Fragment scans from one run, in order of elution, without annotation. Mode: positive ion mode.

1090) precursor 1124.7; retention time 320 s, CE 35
863.5 3
864.5 2
994.6 7
995.6 8
1037.7 3
1038.6 4
1065.6 73
1066.6 100
1067.7 4
1096.6 4
1105.7 18
1106.7 25

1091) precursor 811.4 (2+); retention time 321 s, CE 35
665.8 6
666.5 6
680.1 48
681.0 9
722.4 8
723.1 8
727.6 5
736.6 100
737.5 12
787.8 10
788.5 8
789.1 4
793.2 7
794.0 3
801.8 5
994.4 4
1065.5 8
1066.5 4
1164.5 18
1165.5 10
1221.6 6
1222.6 4

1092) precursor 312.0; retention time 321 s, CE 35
177.1 7
179.1 3
204.0 20
206.1 11
209.1 4
210.1 7
211.2 7
227.0 2
242.0 3
245.2 3
246.1 61
247.1 16
248.1 30
249.0 5
269.3 5
270.0 52
282.2 2
283.2 8
284.0 100

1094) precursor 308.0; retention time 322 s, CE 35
175.0 7
180.0 3
202.0 26
208.1 7
209.2 8
216.1 3
238.1 2
244.1 85
245.1 11
266.0 54
280.0 100

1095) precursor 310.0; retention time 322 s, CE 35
175.0 2
177.0 5
180.1 3
202.0 10
204.1 19
208.2 4
209.1 6
210.0 2
211.1 3
225.1 2
240.1 3
244.0 25
245.2 8
246.1 52
247.2 7
267.9 54
282.0 100

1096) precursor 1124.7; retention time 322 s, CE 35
863.5 3
864.5 2
994.6 6
995.7 7
1037.6 3
1038.6 3
1065.7 100
1066.6 84
1095.6 4
1096.6 3
1105.7 23
1106.7 22

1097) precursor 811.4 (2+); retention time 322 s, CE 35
665.8 5
666.5 9
680.1 43
681.0 7
722.7 11
723.5 3
727.6 4
736.6 100
737.4 27
788.2 20
789.0 5
793.1 5
793.9 5
801.8 5
994.4 3
1065.4 7
1066.5 4
1164.5 13
1165.6 13
1166.6 5
1221.6 6
1222.6 6

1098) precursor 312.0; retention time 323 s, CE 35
177.1 6
179.1 3
182.1 3
204.0 18
205.0 2
206.0 9
208.1 3
209.2 4
210.2 7
211.1 6
227.0 2
245.1 5
246.0 59
247.0 16
248.0 33
249.1 4
269.8 60
282.0 2
283.2 18
284.0 100

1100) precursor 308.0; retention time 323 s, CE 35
175.0 9
180.1 3
202.0 29
208.2 7
209.2 7
216.1 3
238.0 3
244.1 83
245.1 13
266.0 50
280.1 100

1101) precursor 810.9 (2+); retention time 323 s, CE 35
308.2 3
665.8 10
666.5 7
680.1 49
681.0 7
722.3 8
723.0 8
727.7 4
736.6 100
737.4 10
787.8 11
788.5 7
793.3 8
793.9 3
801.8 3
994.4 5
1065.5 7
1066.5 3
1164.5 18
1165.5 8
1221.7 7
1222.6 3

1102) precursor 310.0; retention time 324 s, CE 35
175.0 3
177.0 6
202.0 10
204.0 18
208.2 6
209.0 6
210.1 3
211.1 3
225.1 2
240.0 3
244.1 26
245.2 8
246.1 54
247.1 7
267.9 54
282.0 100

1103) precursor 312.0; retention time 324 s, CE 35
177.2 4
179.1 3
182.2 2
204.0 19
206.1 10
208.2 3
209.1 5
210.1 5
211.2 8
218.1 2
227.1 2
242.1 3
246.0 63
247.1 16
248.1 34
249.1 3
270.0 59
283.2 13
284.0 100

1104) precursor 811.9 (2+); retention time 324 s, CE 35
665.8 2
666.6 8
680.2 33
681.1 23
722.8 10
723.5 6
728.2 5
737.0 100
737.9 9
788.3 12
789.1 14
793.7 5
802.2 6
995.4 2
1065.5 3
1066.5 6
1067.5 2
1164.5 6
1165.5 15
1166.6 7
1222.6 6
1223.6 3

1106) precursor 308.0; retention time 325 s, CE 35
175.0 9
180.2 4
202.1 26
208.1 7
209.1 10
244.1 86
245.1 13
265.9 54
280.0 100

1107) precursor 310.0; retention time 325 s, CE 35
175.1 3
177.1 4
202.0 9
204.0 17
208.2 5
209.1 7
210.1 3
211.1 3
240.0 3
244.1 27
245.1 6
246.0 62
247.1 8
267.4 4
268.0 49
282.0 100

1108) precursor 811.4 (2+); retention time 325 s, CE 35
666.2 14
680.2 49
681.0 13
722.8 13
723.6 5
728.0 3
736.7 100
737.5 33
788.2 17
789.0 8
793.6 9
794.6 3
801.9 5
994.4 3
995.4 3
1065.6 7
1066.6 4
1164.5 13
1165.6 13
1221.6 4
1222.6 7
1223.6 3

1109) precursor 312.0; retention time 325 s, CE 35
177.1 6
179.1 3
182.1 2
204.0 22
205.2 2
206.1 9
209.1 4
210.2 5
211.2 7
227.1 2
242.0 3
245.3 6
246.0 56
247.1 20
248.1 32
249.1 5
269.1 7
269.9 59
282.1 3
283.2 17
284.0 100

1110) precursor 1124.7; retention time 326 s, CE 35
863.5 2
994.6 8
995.7 6
1037.7 4
1038.7 3
1065.7 100
1066.6 83
1095.6 3
1096.6 3
1105.7 23
1106.7 22

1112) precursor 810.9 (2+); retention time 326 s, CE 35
666.1 14
680.2 54
722.6 14
727.7 4
736.6 100
737.4 7
788.1 20
792.9 3
793.6 9
994.4 4
1065.5 8
1066.5 3
1164.5 19
1165.6 9
1221.6 9
1222.6 4

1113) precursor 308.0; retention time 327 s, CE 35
175.1 9
180.2 3
202.0 31
208.2 7
209.2 8
223.0 2
238.1 3
244.0 93
245.1 13
265.9 53
280.0 100

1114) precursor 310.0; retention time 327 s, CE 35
175.1 2
177.1 5
180.2 3
202.1 9
204.1 18
208.1 4
209.1 4
210.2 2
211.2 3
225.0 3
240.1 4
244.0 28
245.9 57
247.1 8
267.4 3
268.0 52
282.0 100

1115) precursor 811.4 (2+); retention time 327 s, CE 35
665.8 7
666.6 8
680.1 51
681.1 7
722.7 11
723.5 3
727.7 4
736.6 100
737.5 17
787.8 10
788.6 14
793.2 6
794.1 4
801.8 7
994.4 4
1065.4 6
1066.5 4
1164.5 17
1165.6 10
1166.5 3
1221.6 6
1222.5 5

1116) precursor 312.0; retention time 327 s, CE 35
177.1 5
179.1 2
204.0 19
206.1 9
209.1 4
210.1 4
211.1 6
227.0 2
241.9 2
244.0 2
246.0 60
247.1 12
248.1 30
249.1 4
268.9 4
269.9 51
283.9 100

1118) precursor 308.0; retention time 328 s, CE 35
175.0 8
180.0 3
202.1 29
208.2 8
209.2 8
216.1 2
238.0 3
244.1 84
245.2 11
266.0 50
280.0 100

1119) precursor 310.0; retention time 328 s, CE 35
175.1 3
177.1 5
202.1 7
204.0 17
208.1 6
209.1 6
210.2 4
211.1 4
240.0 3
244.0 26
245.2 7
246.1 53
247.2 7
267.9 53
282.0 100

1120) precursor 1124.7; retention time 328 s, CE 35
863.6 3
994.6 8
995.6 7
1037.7 4
1038.7 3
1065.7 100
1066.6 91
1095.6 3
1096.7 3
1105.7 21
1106.7 24

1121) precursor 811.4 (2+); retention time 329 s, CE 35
666.2 10
666.8 3
679.9 14
680.5 48
681.4 2
722.8 9
723.5 4
727.5 3
728.5 3
736.9 100
737.9 5
788.3 13
789.0 7
793.6 14
802.0 3
995.3 2
1066.4 4
1164.6 9
1165.6 15
1166.6 6
1221.5 4
1222.6 8

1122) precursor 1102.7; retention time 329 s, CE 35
339.2 5
485.3 21
486.3 11
504.3 5
514.2 4
598.3 3
607.4 9
632.3 4
647.3 28
648.3 8
665.3 100
666.2 25
745.3 3
834.3 3
891.4 7
892.4 11
970.5 5
988.4 4
1043.4 15
1044.4 8
1083.6 22
1084.6 14

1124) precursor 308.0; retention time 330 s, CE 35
175.0 8
180.1 3
202.0 29
208.2 7
209.2 9
238.1 3
244.0 84
245.2 13
265.9 52
280.0 100

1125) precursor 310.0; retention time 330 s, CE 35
175.0 3
177.0 6
202.1 9
203.9 15
208.2 5
209.1 5
210.1 3
211.0 2
244.0 30
245.1 7
246.0 54
247.0 10
268.0 45
282.0 100

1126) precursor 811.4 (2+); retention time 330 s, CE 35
665.8 6
666.6 9
680.1 45
681.0 10
722.6 14
727.6 4
736.6 100
737.5 17
787.9 10
788.6 13
793.2 5
794.1 6
801.8 8
994.4 4
995.5 2
1065.5 6
1066.5 4
1164.5 16
1165.6 10
1166.6 3
1221.6 7
1222.6 5

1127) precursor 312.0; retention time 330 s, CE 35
177.0 6
179.0 2
204.0 15
206.0 8
209.2 5
210.1 4
211.1 5
226.9 3
242.0 2
246.1 43
247.0 11
248.0 29
249.1 4
270.0 55
284.0 100

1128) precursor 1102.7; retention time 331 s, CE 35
339.2 6
485.3 25
486.3 23
487.2 5
504.2 4
598.3 4
607.3 12
608.2 6
647.3 32
648.3 22
665.2 100
666.4 71
834.4 4
891.4 8
892.3 11
893.4 6
971.5 8
989.5 4
1043.4 14
1044.4 19
1083.5 20
1084.6 42

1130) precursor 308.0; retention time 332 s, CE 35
175.0 8
180.1 4
202.0 25
208.1 6
209.2 10
238.0 3
244.0 85
245.0 11
265.9 49
280.0 100

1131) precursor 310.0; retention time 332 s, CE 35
175.2 3
177.1 5
180.1 2
202.0 11
204.0 21
208.2 5
209.1 7
210.1 2
211.2 4
240.0 2
244.1 28
245.3 8
246.1 56
247.2 6
268.0 50
282.0 100

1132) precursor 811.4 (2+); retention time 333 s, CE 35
308.2 3
666.0 9
666.9 3
680.1 51
681.0 9
722.6 12
727.7 4
736.6 100
737.5 17
788.2 18
789.1 4
793.1 7
794.0 4
801.7 7
994.4 4
1065.4 6
1066.5 5
1164.5 16
1165.6 12
1166.6 3
1221.6 7
1222.6 6

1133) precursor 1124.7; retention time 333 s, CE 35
994.6 4
995.6 7
1038.6 4
1062.9 2
1065.7 52
1066.6 100
1096.6 4
1105.7 9
1106.6 28

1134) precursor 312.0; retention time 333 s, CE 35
177.1 4
180.0 2
203.9 16
206.0 10
208.1 3
209.1 5
210.1 7
211.1 7
218.1 2
227.0 2
242.1 2
246.1 52
247.1 12
248.1 25
249.0 5
270.0 60
282.9 3
284.0 100

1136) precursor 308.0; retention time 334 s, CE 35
175.0 8
180.1 4
202.1 28
208.1 9
209.1 9
216.1 3
223.0 2
238.0 3
244.0 89
245.0 13
266.0 52
280.0 100

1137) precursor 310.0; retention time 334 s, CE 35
175.1 2
177.0 6
202.1 8
204.0 19
208.1 5
209.2 5
210.2 2
211.2 3
224.9 2
240.0 3
244.0 31
245.0 5
246.0 57
247.2 8
268.0 55
282.0 100

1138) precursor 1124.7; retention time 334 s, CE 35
864.6 2
994.6 7
995.6 7
1037.7 3
1038.6 4
1065.7 91
1066.6 100
1095.6 4
1096.7 4
1105.7 21
1106.6 28

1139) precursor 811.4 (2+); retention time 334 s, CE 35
308.2 3
456.2 3
666.1 14
680.1 49
681.0 9
722.8 13
727.8 5
736.6 100
737.5 17
788.1 20
788.9 4
792.8 3
793.6 8
801.7 6
994.4 3
1065.5 7
1066.5 5
1164.5 19
1165.6 11
1166.7 4
1221.6 5
1222.6 4

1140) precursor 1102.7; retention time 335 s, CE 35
339.2 7
372.3 4
391.3 4
485.2 21
486.2 22
487.3 7
504.4 5
536.2 4
607.3 11
608.4 8
647.3 25
648.3 27
665.3 100
666.3 74
891.5 9
892.4 9
893.2 5
1043.5 9
1044.4 21
1074.6 4
1083.7 15
1084.6 37

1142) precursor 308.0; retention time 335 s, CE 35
175.0 9
180.1 3
202.0 28
208.1 7
209.2 10
216.1 2
223.0 2
238.0 3
244.0 88
245.1 12
265.9 57
280.0 100

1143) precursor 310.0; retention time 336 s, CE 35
175.0 4
177.0 5
180.1 2
202.0 11
203.3 3
204.1 16
208.1 5
209.1 6
210.1 3
211.2 3
225.1 2
240.0 3
244.1 30
245.1 12
246.1 60
247.1 9
267.9 61
281.2 12
282.0 100

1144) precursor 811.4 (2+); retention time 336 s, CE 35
665.9 8
666.6 10
680.1 48
681.0 13
722.7 11
727.8 5
728.6 4
736.6 100
737.5 23
788.1 21
789.2 4
793.1 6
794.1 6
801.9 6
994.4 4
1065.5 9
1066.6 5
1164.4 17
1165.5 11
1166.4 5
1221.6 7
1222.6 5

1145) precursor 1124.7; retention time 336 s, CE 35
863.7 2
994.5 5
995.7 7
1037.6 3
1038.6 5
1065.7 61
1066.6 100
1095.6 2
1096.6 4
1105.7 15
1106.6 23

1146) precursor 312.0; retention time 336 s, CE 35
177.0 7
179.0 3
182.2 2
204.1 19
205.9 9
209.1 3
210.1 5
211.1 5
242.0 3
246.1 57
247.1 10
248.1 30
249.1 4
269.9 52
284.0 100

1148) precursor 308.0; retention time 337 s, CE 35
175.1 6
180.1 2
202.0 28
208.0 7
209.2 8
216.1 2
238.0 3
244.0 88
245.1 9
266.0 43
280.1 100

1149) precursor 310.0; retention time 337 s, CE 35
175.1 3
177.1 6
180.2 3
202.1 8
204.1 16
208.1 4
209.1 6
210.0 2
211.1 3
240.0 2
244.0 25
245.1 8
246.1 53
247.1 7
267.9 51
282.0 100

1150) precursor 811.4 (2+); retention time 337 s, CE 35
665.8 6
666.6 8
680.1 44
681.0 11
722.7 13
723.4 3
727.9 5
736.7 100
737.5 15
788.2 23
789.0 4
793.2 8
794.1 3
802.0 4
994.5 2
1065.5 6
1066.5 5
1164.5 13
1165.6 14
1166.7 3
1221.7 6
1222.7 6

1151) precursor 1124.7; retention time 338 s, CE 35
863.6 3
864.5 2
994.6 8
995.6 7
1037.7 3
1038.7 4
1065.7 95
1066.6 100
1095.6 4
1096.6 4
1105.7 23
1106.7 25

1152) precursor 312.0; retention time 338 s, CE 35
177.0 4
179.0 3
204.0 18
205.0 2
206.0 9
208.1 2
209.2 4
210.1 5
211.2 7
226.9 2
242.0 3
245.2 6
246.1 57
247.1 17
248.0 28
249.1 4
269.2 8
270.0 50
283.2 19
284.1 100

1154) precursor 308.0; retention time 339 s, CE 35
175.1 9
180.1 3
202.1 28
208.1 6
209.1 9
216.0 2
223.1 2
238.1 2
244.1 83
245.1 12
265.9 52
280.0 100

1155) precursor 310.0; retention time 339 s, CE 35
175.0 3
177.1 6
180.0 3
202.0 8
204.0 20
208.1 5
209.1 5
211.1 3
240.0 3
244.0 27
245.2 6
246.1 50
247.0 9
267.9 46
281.9 100

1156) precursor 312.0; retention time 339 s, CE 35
177.1 5
179.0 6
204.0 17
206.1 9
208.1 2
209.3 3
210.1 5
211.2 8
227.1 4
242.1 3
246.0 61
247.1 9
248.1 37
249.2 5
269.3 7
269.9 52
283.1 6
283.9 100

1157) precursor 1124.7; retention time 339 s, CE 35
994.6 6
995.7 6
1038.7 4
1065.7 64
1066.7 100
1095.7 3
1096.8 3
1105.7 14
1106.7 25

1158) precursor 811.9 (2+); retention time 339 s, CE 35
665.8 4
666.6 14
680.3 49
681.0 23
723.1 20
728.5 5
736.8 100
737.5 51
788.6 24
793.3 4
794.0 10
801.9 4
802.6 4
995.4 4
1065.4 4
1066.5 7
1067.5 3
1164.5 9
1165.6 21
1166.6 9
1222.6 8
1223.5 4

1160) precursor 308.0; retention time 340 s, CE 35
175.0 10
180.1 2
202.1 31
208.2 5
209.2 9
216.0 3
238.0 3
244.0 86
245.1 14
265.9 55
280.1 100

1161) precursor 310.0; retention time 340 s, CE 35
175.0 3
177.0 5
180.0 2
202.0 10
204.0 19
208.1 5
209.1 7
210.1 3
211.1 3
240.0 3
244.1 28
245.3 12
246.1 54
247.2 8
267.3 5
268.0 51
281.3 10
282.0 100
